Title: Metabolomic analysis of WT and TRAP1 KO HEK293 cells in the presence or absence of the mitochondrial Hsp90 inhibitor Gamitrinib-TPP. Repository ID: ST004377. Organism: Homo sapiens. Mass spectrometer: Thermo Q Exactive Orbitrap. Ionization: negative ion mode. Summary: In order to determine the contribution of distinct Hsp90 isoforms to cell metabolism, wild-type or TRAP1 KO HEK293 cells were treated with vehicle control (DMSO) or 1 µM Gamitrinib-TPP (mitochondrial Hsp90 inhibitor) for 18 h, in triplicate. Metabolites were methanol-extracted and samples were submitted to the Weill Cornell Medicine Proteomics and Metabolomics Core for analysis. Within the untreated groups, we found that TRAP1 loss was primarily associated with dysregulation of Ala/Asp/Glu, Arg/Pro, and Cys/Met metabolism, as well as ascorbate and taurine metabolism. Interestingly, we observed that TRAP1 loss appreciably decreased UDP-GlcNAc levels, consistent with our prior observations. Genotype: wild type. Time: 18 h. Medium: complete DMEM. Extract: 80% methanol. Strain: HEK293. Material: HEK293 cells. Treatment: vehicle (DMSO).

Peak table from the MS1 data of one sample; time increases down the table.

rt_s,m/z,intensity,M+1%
755,269.942,8.2e4,-
755,189.040,6.9e4,-
755,204.051,6.0e4,-
755,248.965,5.9e4,-
755,239.035,5.9e4,-
755,861.093,5.7e4,-
755,210.932,5.1e4,-
755,248.973,4.0e4,-
755,297.153,3.1e4,-
755,396.017,3.1e4,-
755,119.039,2.9e4,-
756,628.062,3.4e5,25
756,363.984,3.3e5,-
756,194.906,2.4e5,-
756,208.935,1.4e5,-
756,606.118,9.4e4,-
756,448.004,8.4e4,-
756,223.020,7.8e4,-
756,325.185,6.3e4,-
756,173.009,6.0e4,-
756,336.899,5.7e4,-
756,405.095,5.3e4,-
756,265.148,4.6e4,-
756,181.010,4.6e4,-
756,553.111,4.5e4,-
756,710.059,4.3e4,-
756,339.123,4.3e4,-
756,272.884,4.2e4,-
756,151.521,3.9e4,-
756,379.136,3.8e4,-
756,252.019,3.8e4,-
756,195.906,3.6e4,-
756,339.200,3.2e4,-
758,167.997,4.3e5,-
758,497.102,3.7e5,16
758,360.016,2.9e5,-
758,306.990,2.2e5,-
758,231.028,2.1e5,-
758,329.988,1.9e5,-
758,246.073,1.8e5,-
758,219.062,1.6e5,-
758,224.024,1.2e5,-
758,166.015,8.8e4,-
758,193.036,8.4e4,-
758,351.970,8.0e4,-
758,270.968,7.2e4,-
758,367.973,5.2e4,-
758,467.091,3.8e4,-
758,519.042,3.8e4,-
758,644.036,3.6e4,-
758,165.041,3.3e4,-
759,330.902,2.9e5,-
759,319.037,2.6e5,-
759,326.935,2.5e5,-
759,312.891,2.3e5,-
759,726.043,1.1e5,-
759,348.912,1.1e5,-
759,381.044,7.6e4,-
759,253.924,7.6e4,-
759,232.925,6.0e4,-
759,420.038,5.2e4,-
759,399.010,3.7e4,-
759,665.221,3.4e4,-
759,102.031,2.7e4,-
760,308.006,3.5e5,-
760,481.090,2.5e5,-
760,117.056,2.2e5,-
760,329.951,1.9e5,-
760,374.847,1.4e5,-
760,332.891,1.3e5,-
760,272.924,1.2e5,-
760,427.964,9.9e4,-
760,244.023,9.2e4,-
760,124.007,8.3e4,-
760,260.976,7.7e4,-
760,133.014,7.0e4,-
760,316.877,5.0e4,-
760,268.984,3.8e4,-
760,141.011,3.3e4,-
760,111.031,3.2e4,-
761,394.846,3.5e5,-
761,405.983,2.0e5,-
761,523.999,1.3e5,-
761,255.913,1.2e5,-
761,241.060,1.1e5,-
761,392.858,9.7e4,-
761,296.870,8.6e4,-
761,525.942,6.8e4,-
761,704.061,6.8e4,-
761,356.862,5.6e4,-
761,404.053,5.4e4,-
761,138.980,5.1e4,-
761,256.918,4.6e4,-
761,243.083,4.1e4,-
761,412.858,2.9e4,-
763,364.945,1.4e5,-
763,329.005,7.0e4,-
763,154.051,5.7e4,-
763,154.975,5.5e4,-
763,209.013,4.6e4,-
763,117.023,3.8e4,-
764,83.025,3.7e5,-
764,96.966,2.8e5,-
764,135.045,1.6e5,-
764,402.995,1.4e5,-
764,96.944,1.2e5,-
764,194.874,7.6e4,-
764,289.999,3.9e4,-
764,192.023,3.5e4,-
764,236.957,3.3e4,-
764,155.035,3.2e4,-
765,99.009,1.7e5,-
765,245.007,1.3e5,-
765,238.982,7.5e4,-
765,424.966,6.5e4,-
765,162.956,4.9e4,-
765,142.015,4.4e4,-
765,168.031,4.2e4,-
765,276.937,3.2e4,-
765,159.103,3.0e4,-
766,73.030,3.0e5,-
766,214.996,1.1e5,-
766,586.857,1.0e5,-
766,289.991,9.8e4,-
766,496.863,6.4e4,-
766,706.823,5.8e4,-
766,538.819,5.7e4,-
766,184.986,4.1e4,-
766,142.975,3.9e4,-
766,154.995,3.4e4,-
766,176.998,3.2e4,-
766,178.960,3.1e4,-
766,156.013,2.9e4,-
768,189.052,2.3e5,-
768,385.972,1.2e5,-
768,409.146,4.7e4,-
768,828.749,4.3e4,-
768,233.155,4.1e4,-
768,136.948,3.2e4,-
769,92.975,3.5e5,-
769,488.878,3.4e5,-
769,158.925,2.4e5,-
769,146.028,1.7e5,-
769,288.999,1.3e5,-
769,398.886,1.2e5,-
769,652.763,8.5e4,-
769,415.846,6.1e4,-
769,684.840,5.6e4,-
769,164.957,5.3e4,-
769,308.058,3.9e4,-
769,526.833,3.9e4,-
769,73.233,3.5e4,-
769,804.804,3.2e4,-
770,134.943,3.1e5,-
770,239.077,3.0e5,-
770,198.918,2.9e5,-
770,280.036,1.4e5,-
770,232.902,1.2e5,-
770,330.880,1.0e5,-
770,154.928,9.9e4,-
770,322.045,3.6e4,-
770,187.002,3.4e4,-
772,194.939,3.8e5,-
772,140.977,2.3e5,-
772,96.945,1.6e5,-
772,194.934,1.4e5,-
772,292.910,8.5e4,-
772,96.964,5.9e4,-
772,392.905,5.6e4,-
772,244.005,4.2e4,-
772,176.874,3.7e4,-
772,316.910,3.2e4,-
772,258.039,3.0e4,-
773,608.840,1.7e5,-
773,192.014,9.6e4,-
773,139.980,6.7e4,-
773,134.036,6.5e4,-
773,197.895,6.2e4,-
773,489.994,5.9e4,-
773,123.057,5.1e4,-
773,176.926,5.0e4,-
773,512.863,3.5e4,-
774,96.961,6.5e4,-
774,116.026,6.3e4,-
774,730.769,5.7e4,-
774,175.025,5.1e4,-
774,554.781,4.4e4,-
774,124.052,3.8e4,-
774,750.745,3.0e4,-
774,84.009,2.8e4,-
775,83.025,4.0e5,-
775,96.994,1.4e5,-
775,130.015,5.6e4,-
775,728.804,4.8e4,-
775,454.977,4.0e4,-
775,96.980,3.2e4,-
777,510.860,3.2e5,-
777,632.788,1.2e5,-
777,436.828,8.3e4,-
778,357.000,2.4e5,-
